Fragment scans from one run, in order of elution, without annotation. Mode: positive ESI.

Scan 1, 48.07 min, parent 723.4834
<pre>
m=184.145 h=253
m=364.340 h=200
m=390.372 h=365
m=647.688 h=109
m=663.688 h=105
m=664.646 h=1000
m=666.605 h=114
m=704.668 h=231
m=705.770 h=417
m=706.710 h=208
</pre>

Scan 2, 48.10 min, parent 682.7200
<pre>
m=344.151 h=363
m=541.735 h=178
m=619.786 h=369
m=622.801 h=175
m=624.803 h=349
m=626.863 h=188
m=637.660 h=212
m=639.698 h=219
m=664.707 h=1000
m=665.708 h=610
</pre>

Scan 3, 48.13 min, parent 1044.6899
<pre>
m=539.752 h=202
m=540.754 h=167
m=556.731 h=659
m=557.800 h=1000
m=558.757 h=907
m=718.784 h=198
m=719.831 h=246
m=720.795 h=406
m=882.029 h=281
m=882.942 h=820
</pre>

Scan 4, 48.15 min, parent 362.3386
<pre>
m=81.112 h=271
m=94.978 h=296
m=171.172 h=255
m=235.285 h=816
m=288.341 h=315
m=289.313 h=237
m=291.330 h=258
m=305.776 h=644
m=326.404 h=359
m=345.338 h=1000
</pre>

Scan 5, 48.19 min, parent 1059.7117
<pre>
m=690.654 h=503
m=704.852 h=914
m=718.062 h=535
m=764.818 h=695
m=866.758 h=446
m=913.094 h=455
m=940.940 h=633
m=948.001 h=391
m=967.940 h=452
m=1042.210 h=1000
</pre>

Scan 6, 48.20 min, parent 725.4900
<pre>
m=361.410 h=333
m=362.420 h=162
m=364.408 h=1000
m=365.423 h=333
m=583.768 h=71
m=627.860 h=59
m=665.716 h=495
m=666.714 h=247
m=706.795 h=275
m=707.775 h=251
</pre>

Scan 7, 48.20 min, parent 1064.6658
<pre>
m=902.929 h=1000
m=903.926 h=375
</pre>

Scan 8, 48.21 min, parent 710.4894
<pre>
m=423.172 h=42
m=439.203 h=79
m=441.183 h=62
m=479.235 h=263
m=495.265 h=92
m=497.245 h=462
m=535.297 h=584
m=553.308 h=225
m=591.360 h=814
m=647.423 h=1000
</pre>

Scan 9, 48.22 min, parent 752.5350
<pre>
m=184.132 h=1000
m=363.406 h=314
m=364.327 h=101
m=390.400 h=686
m=611.755 h=209
m=647.689 h=127
m=665.590 h=198
m=692.653 h=180
m=693.631 h=110
m=734.765 h=325
</pre>

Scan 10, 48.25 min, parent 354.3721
<pre>
m=86.105 h=82
m=98.105 h=30
m=103.116 h=1000
m=103.861 h=36
m=175.223 h=532
</pre>

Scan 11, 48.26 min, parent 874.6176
<pre>
m=614.685 h=56
m=662.957 h=45
m=687.997 h=65
m=688.993 h=59
m=689.880 h=1000
m=761.835 h=147
m=762.901 h=65
m=840.971 h=82
m=856.809 h=271
m=857.881 h=57
</pre>

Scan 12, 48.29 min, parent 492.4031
<pre>
m=447.411 h=1000
m=448.287 h=31
</pre>

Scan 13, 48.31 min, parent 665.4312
<pre>
m=591.574 h=114
m=609.551 h=370
m=647.636 h=1000
m=648.329 h=54
</pre>

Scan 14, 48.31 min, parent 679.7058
<pre>
m=184.073 h=1000
m=185.077 h=275
m=186.077 h=143
m=340.357 h=221
m=341.360 h=210
</pre>

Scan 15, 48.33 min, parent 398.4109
<pre>
m=254.312 h=295
m=268.974 h=369
m=301.166 h=485
m=323.331 h=590
m=342.397 h=430
m=352.422 h=743
m=355.685 h=327
m=363.428 h=1000
m=382.364 h=294
m=390.147 h=425
</pre>

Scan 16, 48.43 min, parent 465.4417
<pre>
m=99.115 h=200
m=123.144 h=192
m=140.174 h=176
m=391.680 h=70
m=408.674 h=147
m=410.355 h=82
m=434.698 h=138
m=435.695 h=179
m=437.762 h=66
m=446.669 h=1000
</pre>

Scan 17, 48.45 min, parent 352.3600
<pre>
m=83.107 h=462
m=97.118 h=1000
m=111.071 h=914
m=111.863 h=121
m=125.146 h=703
m=128.112 h=64
m=198.183 h=502
m=294.162 h=123
m=295.171 h=67
m=335.405 h=441
</pre>

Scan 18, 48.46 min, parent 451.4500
<pre>
m=109.095 h=436
m=123.132 h=545
m=125.155 h=434
m=137.128 h=340
m=151.190 h=1000
m=165.197 h=482
m=179.219 h=418
m=395.472 h=309
m=432.740 h=306
m=434.526 h=397
</pre>

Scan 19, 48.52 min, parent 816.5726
<pre>
m=184.125 h=211
m=575.838 h=95
m=631.798 h=1000
m=704.820 h=190
m=756.927 h=119
m=757.916 h=109
m=758.805 h=222
m=782.840 h=123
m=798.988 h=564
m=799.815 h=373
</pre>

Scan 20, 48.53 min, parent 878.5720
<pre>
m=693.845 h=206
m=793.871 h=558
m=798.268 h=278
m=819.079 h=292
m=820.984 h=309
m=829.988 h=222
m=833.135 h=247
m=845.696 h=283
m=860.933 h=1000
m=861.906 h=519
</pre>

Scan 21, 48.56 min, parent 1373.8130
<pre>
m=704.810 h=548
m=758.701 h=417
m=913.745 h=387
m=1019.009 h=398
m=1035.648 h=712
m=1198.423 h=515
m=1247.187 h=500
m=1273.500 h=579
m=1353.424 h=1000
m=1372.182 h=420
</pre>

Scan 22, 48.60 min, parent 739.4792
<pre>
m=184.197 h=544
m=377.421 h=637
m=475.446 h=278
m=599.713 h=963
m=677.701 h=254
m=680.938 h=365
m=681.795 h=309
m=695.616 h=257
m=722.034 h=461
m=722.767 h=1000
</pre>

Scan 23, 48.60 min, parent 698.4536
<pre>
m=138.128 h=87
m=184.073 h=86
m=311.257 h=93
m=311.292 h=99
m=314.342 h=135
m=335.259 h=78
m=337.273 h=245
m=384.419 h=1000
m=385.423 h=310
m=514.462 h=81
</pre>

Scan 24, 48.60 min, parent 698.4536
<pre>
m=362.344 h=75
m=603.307 h=84
m=638.749 h=51
m=639.694 h=47
m=679.752 h=31
m=680.818 h=117
m=681.630 h=1000
m=682.612 h=32
</pre>

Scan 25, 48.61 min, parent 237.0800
<pre>
m=116.968 h=966
m=134.978 h=112
m=152.989 h=31
m=195.036 h=1000
m=237.083 h=55
</pre>

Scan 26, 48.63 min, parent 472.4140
<pre>
m=215.242 h=94
m=220.247 h=93
m=357.422 h=120
m=415.510 h=103
m=417.348 h=117
m=426.654 h=169
m=437.469 h=55
m=444.664 h=103
m=454.542 h=1000
m=455.528 h=726
</pre>

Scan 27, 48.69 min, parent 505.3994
<pre>
m=221.257 h=455
m=377.365 h=404
m=393.430 h=500
m=415.684 h=427
m=448.873 h=627
m=470.668 h=371
m=473.701 h=1000
m=475.706 h=585
m=486.461 h=616
m=497.142 h=506
</pre>

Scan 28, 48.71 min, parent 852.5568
<pre>
m=496.467 h=141
m=583.837 h=150
m=713.963 h=355
m=740.292 h=186
m=740.976 h=208
m=792.979 h=180
m=793.890 h=301
m=794.873 h=292
m=834.864 h=1000
m=835.921 h=237
</pre>

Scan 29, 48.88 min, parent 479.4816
<pre>
m=109.147 h=820
m=137.177 h=492
m=139.150 h=326
m=151.193 h=1000
m=153.199 h=275
m=165.200 h=510
m=166.213 h=134
m=167.169 h=124
m=221.231 h=147
m=435.660 h=193
</pre>

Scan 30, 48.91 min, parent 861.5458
<pre>
m=537.873 h=88
m=601.707 h=1000
m=676.826 h=195
m=723.503 h=80
m=730.783 h=385
m=748.834 h=107
m=749.901 h=155
m=785.914 h=75
m=803.914 h=70
m=843.875 h=379
</pre>

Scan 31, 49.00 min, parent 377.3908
<pre>
m=95.126 h=267
m=111.103 h=350
m=137.150 h=187
m=139.012 h=152
m=149.140 h=272
m=163.193 h=230
m=167.201 h=1000
m=193.230 h=155
m=205.240 h=213
m=360.403 h=113
</pre>

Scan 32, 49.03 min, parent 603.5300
<pre>
m=145.184 h=208
m=525.297 h=198
m=528.718 h=230
m=529.735 h=210
m=545.703 h=274
m=546.701 h=184
m=547.588 h=362
m=566.820 h=179
m=584.797 h=266
m=585.761 h=1000
</pre>

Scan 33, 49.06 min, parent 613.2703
<pre>
m=340.203 h=160
m=557.660 h=37
m=594.611 h=67
m=596.301 h=1000
</pre>

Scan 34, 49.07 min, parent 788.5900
<pre>
m=184.141 h=312
m=185.040 h=37
m=601.763 h=100
m=602.765 h=141
m=603.733 h=1000
m=730.724 h=151
m=770.958 h=53
</pre>

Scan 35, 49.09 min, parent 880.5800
<pre>
m=133.086 h=65
m=138.128 h=40
m=199.169 h=162
m=227.200 h=1000
m=228.204 h=203
m=255.232 h=157
m=283.260 h=47
</pre>

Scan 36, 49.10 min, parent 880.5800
<pre>
m=227.264 h=1000
m=228.246 h=265
m=475.491 h=88
m=575.698 h=160
m=612.727 h=86
m=768.905 h=221
m=780.861 h=86
m=822.818 h=141
m=862.708 h=443
m=863.777 h=129
</pre>

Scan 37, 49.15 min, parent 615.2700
<pre>
m=340.234 h=59
m=341.262 h=45
m=342.128 h=167
m=515.437 h=70
m=516.541 h=82
m=579.825 h=41
m=596.676 h=162
m=597.801 h=518
m=598.416 h=1000
m=599.053 h=44
</pre>

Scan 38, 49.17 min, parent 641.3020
<pre>
m=328.354 h=82
m=349.186 h=72
m=473.286 h=79
m=484.238 h=140
m=500.520 h=69
m=529.225 h=251
m=529.345 h=688
m=540.297 h=135
m=585.284 h=71
m=585.406 h=1000
</pre>

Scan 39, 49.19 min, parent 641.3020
<pre>
m=529.448 h=127
m=538.693 h=71
m=583.776 h=110
m=584.781 h=119
m=585.603 h=1000
m=595.653 h=84
m=596.605 h=384
m=622.757 h=252
m=623.733 h=606
m=624.741 h=77
</pre>

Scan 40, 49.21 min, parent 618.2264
<pre>
m=109.101 h=90
m=123.116 h=66
m=185.067 h=67
m=277.041 h=51
m=318.234 h=62
m=318.313 h=48
m=386.411 h=56
m=432.683 h=48
m=539.551 h=54
m=618.226 h=1000
</pre>

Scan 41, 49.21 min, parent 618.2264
<pre>
m=505.699 h=222
m=506.723 h=130
m=544.682 h=165
m=558.784 h=91
m=559.831 h=108
m=561.738 h=269
m=581.782 h=84
m=599.846 h=1000
m=600.809 h=589
m=601.667 h=102
</pre>

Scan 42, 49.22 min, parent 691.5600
<pre>
m=184.151 h=1000
m=185.104 h=365
m=186.129 h=134
m=672.734 h=74
m=673.825 h=193
</pre>

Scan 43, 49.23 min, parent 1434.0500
<pre>
m=704.728 h=1000
m=705.500 h=42
m=718.754 h=153
m=729.883 h=35
m=730.777 h=927
m=731.748 h=31
m=744.783 h=131
m=887.815 h=43
m=913.810 h=54
m=1375.370 h=48
</pre>

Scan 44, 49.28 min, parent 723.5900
<pre>
m=184.178 h=1000
m=185.191 h=207
m=186.159 h=45
m=664.714 h=113
m=704.824 h=80
m=705.804 h=82
</pre>

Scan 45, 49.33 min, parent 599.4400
<pre>
m=267.268 h=1000
m=268.272 h=272
m=299.258 h=91
m=299.318 h=67
m=477.350 h=93
m=482.453 h=113
m=483.466 h=69
m=543.357 h=260
m=580.564 h=164
m=581.573 h=79
</pre>

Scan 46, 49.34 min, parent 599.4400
<pre>
m=268.293 h=117
m=296.353 h=99
m=482.653 h=184
m=487.595 h=99
m=524.762 h=104
m=541.406 h=116
m=542.511 h=267
m=543.599 h=538
m=580.716 h=1000
m=581.712 h=812
</pre>

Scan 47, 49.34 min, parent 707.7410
<pre>
m=184.073 h=1000
m=185.077 h=125
m=186.078 h=139
m=187.081 h=31
m=355.375 h=37
</pre>

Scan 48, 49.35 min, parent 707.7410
<pre>
m=184.179 h=822
m=185.164 h=172
m=186.145 h=165
m=356.677 h=91
m=567.690 h=128
m=650.831 h=84
m=652.655 h=283
m=662.834 h=74
m=663.732 h=224
m=690.662 h=1000
</pre>

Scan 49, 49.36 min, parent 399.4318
<pre>
m=127.112 h=77
m=199.242 h=143
m=231.271 h=86
m=255.297 h=75
m=273.338 h=97
m=299.282 h=1000
m=300.369 h=106
m=339.318 h=54
m=343.388 h=91
m=372.451 h=50
</pre>

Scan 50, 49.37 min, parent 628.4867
<pre>
m=541.559 h=653
m=554.766 h=213
m=568.781 h=125
m=570.654 h=118
m=571.977 h=153
m=572.753 h=145
m=598.761 h=118
m=609.922 h=433
m=610.792 h=1000
m=611.715 h=236
</pre>

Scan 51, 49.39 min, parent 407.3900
<pre>
m=123.150 h=789
m=127.157 h=243
m=137.142 h=943
m=141.138 h=317
m=151.165 h=1000
m=153.200 h=225
m=179.220 h=728
m=193.246 h=777
m=388.672 h=223
m=390.411 h=422
</pre>

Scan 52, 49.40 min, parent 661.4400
<pre>
m=399.172 h=34
m=493.250 h=84
m=549.313 h=496
m=605.375 h=1000
m=661.438 h=820
</pre>

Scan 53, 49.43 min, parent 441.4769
<pre>
m=100.113 h=559
m=138.137 h=294
m=217.223 h=390
m=231.225 h=255
m=235.270 h=372
m=274.202 h=240
m=303.263 h=906
m=353.408 h=298
m=385.316 h=1000
m=422.704 h=434
</pre>

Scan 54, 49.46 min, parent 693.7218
<pre>
m=146.982 h=46
m=184.073 h=764
m=185.077 h=113
m=340.357 h=264
m=354.372 h=1000
</pre>

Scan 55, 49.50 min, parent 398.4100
<pre>
m=352.393 h=34
m=354.372 h=76
m=368.389 h=41
m=370.404 h=1000
m=380.388 h=397
</pre>

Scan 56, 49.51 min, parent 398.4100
<pre>
m=108.959 h=177
m=127.118 h=529
m=240.297 h=201
m=262.254 h=176
m=336.688 h=323
m=338.755 h=1000
m=355.264 h=245
m=362.666 h=745
m=372.212 h=251
m=382.345 h=223
</pre>

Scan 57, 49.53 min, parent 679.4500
<pre>
m=184.073 h=1000
m=185.077 h=160
m=340.357 h=664
m=567.326 h=32
</pre>

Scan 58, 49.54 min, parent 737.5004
<pre>
m=184.219 h=426
m=597.723 h=270
m=653.756 h=160
m=661.739 h=382
m=662.675 h=733
m=679.609 h=1000
m=680.705 h=458
m=682.665 h=161
m=719.929 h=317
m=720.828 h=640
</pre>

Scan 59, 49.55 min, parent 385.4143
<pre>
m=212.237 h=1000
m=213.241 h=331
m=232.032 h=138
m=247.074 h=141
m=305.012 h=145
m=340.356 h=295
m=355.374 h=249
m=366.109 h=160
m=367.333 h=228
m=367.413 h=204
</pre>

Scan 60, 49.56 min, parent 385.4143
<pre>
m=103.117 h=57
m=203.230 h=45
m=217.276 h=127
m=227.254 h=56
m=281.324 h=56
m=298.344 h=50
m=341.127 h=646
m=357.401 h=104
m=366.658 h=390
m=367.443 h=1000
</pre>

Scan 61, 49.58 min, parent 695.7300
<pre>
m=184.204 h=104
m=357.118 h=171
m=594.753 h=61
m=637.769 h=142
m=639.662 h=170
m=649.589 h=150
m=650.595 h=1000
m=660.804 h=84
m=677.838 h=266
m=678.759 h=116
</pre>

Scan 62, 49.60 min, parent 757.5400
<pre>
m=155.010 h=66
m=184.073 h=1000
m=185.077 h=292
m=186.077 h=205
m=339.290 h=49
</pre>

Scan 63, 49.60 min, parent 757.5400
<pre>
m=184.086 h=655
m=185.027 h=222
m=339.397 h=1000
m=419.473 h=188
m=461.533 h=360
m=598.788 h=164
m=616.811 h=189
m=645.833 h=156
m=683.849 h=158
m=739.705 h=923
</pre>

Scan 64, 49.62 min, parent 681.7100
<pre>
m=343.107 h=1000
m=600.805 h=91
m=607.737 h=88
m=621.845 h=102
m=623.755 h=169
m=625.500 h=732
m=645.835 h=87
m=649.816 h=590
m=663.731 h=593
m=664.616 h=301
</pre>

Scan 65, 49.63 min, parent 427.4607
<pre>
m=101.060 h=238
m=111.044 h=394
m=121.101 h=320
m=129.055 h=291
m=185.116 h=730
m=203.128 h=1000
m=217.122 h=306
m=342.344 h=440
m=397.422 h=414
m=409.426 h=310
</pre>

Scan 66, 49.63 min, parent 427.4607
<pre>
m=129.090 h=137
m=185.215 h=304
m=203.226 h=135
m=259.309 h=76
m=269.300 h=718
m=272.832 h=53
m=315.356 h=1000
m=327.952 h=54
m=365.399 h=58
m=397.696 h=124
</pre>

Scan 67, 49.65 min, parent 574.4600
<pre>
m=308.336 h=1000
m=308.966 h=105
m=556.671 h=333
</pre>

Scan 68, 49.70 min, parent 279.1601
<pre>
m=149.130 h=191
m=205.113 h=1000
m=205.854 h=102
</pre>

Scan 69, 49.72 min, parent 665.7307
<pre>
m=524.680 h=64
m=553.587 h=48
m=591.625 h=53
m=607.721 h=59
m=608.612 h=32
m=609.579 h=338
m=620.687 h=34
m=630.751 h=43
m=647.643 h=1000
m=648.730 h=118
</pre>

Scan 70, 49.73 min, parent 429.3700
<pre>
m=173.210 h=138
m=201.177 h=1000
m=201.848 h=128
m=219.255 h=85
m=341.193 h=118
</pre>

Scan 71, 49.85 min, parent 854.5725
<pre>
m=184.136 h=253
m=516.719 h=147
m=583.716 h=114
m=669.788 h=232
m=724.937 h=109
m=742.848 h=219
m=794.776 h=133
m=820.808 h=116
m=836.858 h=1000
m=837.849 h=384
</pre>

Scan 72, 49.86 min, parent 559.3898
<pre>
m=502.830 h=206
m=503.532 h=1000
m=540.675 h=49
m=541.659 h=122
</pre>

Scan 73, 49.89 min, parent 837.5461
<pre>
m=577.734 h=704
m=628.787 h=701
m=652.863 h=986
m=725.829 h=313
m=752.791 h=949
m=780.013 h=303
m=802.186 h=456
m=819.202 h=456
m=819.936 h=1000
m=820.831 h=328
</pre>

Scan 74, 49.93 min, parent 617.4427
<pre>
m=468.703 h=89
m=486.587 h=88
m=503.472 h=455
m=504.559 h=84
m=505.508 h=96
m=559.427 h=730
m=561.472 h=134
m=581.757 h=94
m=598.729 h=279
m=599.733 h=1000
</pre>

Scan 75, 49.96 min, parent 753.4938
<pre>
m=146.981 h=1000
m=184.073 h=200
m=195.035 h=53
m=390.305 h=82
m=547.471 h=146
m=548.472 h=250
m=569.453 h=398
m=570.457 h=461
m=693.445 h=108
m=694.448 h=146
</pre>

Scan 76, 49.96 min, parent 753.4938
<pre>
m=569.727 h=175
m=570.740 h=117
m=693.626 h=1000
m=694.660 h=871
m=695.725 h=33
m=706.736 h=35
m=735.959 h=61
</pre>

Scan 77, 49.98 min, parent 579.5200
<pre>
m=135.177 h=260
m=137.181 h=220
m=149.129 h=235
m=504.704 h=1000
m=505.592 h=258
m=522.751 h=312
m=523.510 h=335
m=560.752 h=355
m=561.801 h=467
m=562.814 h=207
</pre>

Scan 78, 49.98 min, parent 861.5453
<pre>
m=184.073 h=575
m=265.007 h=34
m=283.019 h=1000
m=284.022 h=320
m=285.023 h=190
m=577.513 h=59
m=578.523 h=73
m=579.525 h=237
m=601.509 h=48
m=661.446 h=49
</pre>

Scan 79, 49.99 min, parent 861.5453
<pre>
m=283.144 h=166
m=284.105 h=75
m=555.616 h=35
m=578.860 h=42
m=579.682 h=75
m=600.783 h=50
m=601.720 h=279
m=730.781 h=1000
m=805.689 h=47
m=843.914 h=106
</pre>

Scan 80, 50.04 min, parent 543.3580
<pre>
m=307.109 h=95
m=363.172 h=1000
m=419.234 h=690
m=475.297 h=174
</pre>

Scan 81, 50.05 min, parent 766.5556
<pre>
m=155.010 h=58
m=184.073 h=1000
m=185.077 h=172
m=186.078 h=80
m=511.262 h=72
m=567.323 h=143
m=623.385 h=104
</pre>

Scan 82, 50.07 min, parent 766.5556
<pre>
m=184.087 h=491
m=185.046 h=100
m=377.351 h=137
m=623.677 h=172
m=625.785 h=395
m=679.655 h=1000
m=706.764 h=101
m=747.808 h=127
m=748.907 h=328
m=749.683 h=394
</pre>

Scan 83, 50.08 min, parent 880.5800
<pre>
m=227.229 h=131
m=283.328 h=367
m=741.797 h=286
m=767.983 h=151
m=768.857 h=1000
m=820.617 h=218
m=862.147 h=133
m=862.995 h=672
m=863.889 h=150
m=871.988 h=152
</pre>

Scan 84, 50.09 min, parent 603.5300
<pre>
m=271.327 h=183
m=315.386 h=1000
m=316.139 h=34
m=342.412 h=76
m=345.345 h=42
m=347.429 h=44
m=490.675 h=33
m=547.547 h=140
m=584.755 h=56
m=585.735 h=201
</pre>

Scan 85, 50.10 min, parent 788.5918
<pre>
m=184.164 h=275
m=601.776 h=103
m=602.796 h=165
m=603.754 h=1000
m=675.836 h=32
m=730.805 h=146
m=770.959 h=89
</pre>

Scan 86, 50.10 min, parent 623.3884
<pre>
m=327.078 h=71
m=383.140 h=401
m=437.187 h=279
m=439.203 h=768
m=455.198 h=389
m=493.250 h=546
m=495.265 h=131
m=511.260 h=1000
m=549.312 h=103
m=567.323 h=89
</pre>

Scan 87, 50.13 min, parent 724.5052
<pre>
m=495.264 h=74
m=496.269 h=127
m=511.260 h=246
m=512.264 h=387
m=552.331 h=167
m=567.323 h=415
m=568.326 h=958
m=623.387 h=260
m=624.389 h=1000
m=680.452 h=322
</pre>

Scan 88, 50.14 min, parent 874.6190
<pre>
m=195.106 h=488
m=196.221 h=1000
m=540.707 h=39
m=614.707 h=60
m=689.815 h=387
m=816.851 h=53
m=838.805 h=47
m=843.018 h=39
m=856.856 h=234
m=857.819 h=37
</pre>

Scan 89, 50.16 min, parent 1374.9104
<pre>
m=343.831 h=403
m=502.464 h=320
m=626.540 h=339
m=699.653 h=485
m=775.467 h=357
m=1216.656 h=1000
m=1217.932 h=297
m=1243.988 h=342
m=1307.510 h=297
m=1372.404 h=408
</pre>

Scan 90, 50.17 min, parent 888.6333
<pre>
m=195.075 h=232
m=210.260 h=1000
m=211.225 h=451
m=629.800 h=125
m=677.780 h=45
m=813.735 h=74
m=831.040 h=45
m=857.856 h=116
m=871.798 h=240
m=872.741 h=112
</pre>

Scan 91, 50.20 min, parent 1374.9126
<pre>
m=343.385 h=540
m=704.613 h=518
m=1076.946 h=645
m=1078.477 h=897
m=1197.125 h=631
m=1262.350 h=1000
m=1263.497 h=455
m=1312.381 h=491
m=1333.658 h=448
m=1356.406 h=807
</pre>

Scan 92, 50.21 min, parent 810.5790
<pre>
m=184.107 h=104
m=505.601 h=109
m=623.569 h=84
m=625.725 h=1000
m=651.680 h=179
m=652.734 h=163
m=669.754 h=406
m=695.650 h=95
m=792.892 h=198
m=793.862 h=84
</pre>

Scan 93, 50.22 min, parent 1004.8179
<pre>
m=227.200 h=30
m=326.378 h=1000
m=439.203 h=78
m=455.196 h=36
m=493.249 h=31
m=495.265 h=73
m=511.260 h=280
m=567.323 h=131
</pre>

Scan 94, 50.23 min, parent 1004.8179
<pre>
m=567.521 h=121
m=623.540 h=387
m=679.608 h=1000
</pre>

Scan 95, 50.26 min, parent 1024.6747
<pre>
m=520.696 h=259
m=538.687 h=70
m=682.801 h=31
m=844.950 h=132
m=862.972 h=90
m=1006.959 h=1000
</pre>

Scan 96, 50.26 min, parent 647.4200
<pre>
m=479.235 h=96
m=535.297 h=655
m=591.359 h=1000
m=647.422 h=709
</pre>

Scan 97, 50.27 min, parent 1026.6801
<pre>
m=520.596 h=72
m=521.696 h=104
m=522.823 h=84
m=700.443 h=39
m=846.837 h=51
m=863.510 h=45
m=864.880 h=129
m=966.104 h=46
m=1008.955 h=1000
m=1009.941 h=54
</pre>

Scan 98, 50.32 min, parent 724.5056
<pre>
m=439.202 h=50
m=495.265 h=182
m=511.260 h=566
m=551.328 h=148
m=567.323 h=1000
m=605.374 h=47
m=623.385 h=706
m=633.406 h=45
m=661.437 h=39
m=679.447 h=164
</pre>

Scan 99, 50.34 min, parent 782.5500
<pre>
m=184.130 h=1000
m=185.089 h=208
m=641.704 h=322
m=647.663 h=244
m=670.850 h=46
m=695.648 h=420
m=724.784 h=67
m=763.781 h=66
m=764.830 h=202
m=765.671 h=53
</pre>

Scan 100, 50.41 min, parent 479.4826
<pre>
m=109.130 h=276
m=111.135 h=200
m=123.156 h=246
m=125.150 h=243
m=137.161 h=186
m=151.166 h=433
m=165.185 h=202
m=179.227 h=201
m=193.236 h=288
m=423.374 h=1000
</pre>

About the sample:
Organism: Homo sapiens
MS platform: LTQ Orbitrap Velos
Time: 24 h
Treatment: mock infection
Method: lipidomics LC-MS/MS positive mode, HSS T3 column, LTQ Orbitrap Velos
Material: primary human airway epithelial cells
Study: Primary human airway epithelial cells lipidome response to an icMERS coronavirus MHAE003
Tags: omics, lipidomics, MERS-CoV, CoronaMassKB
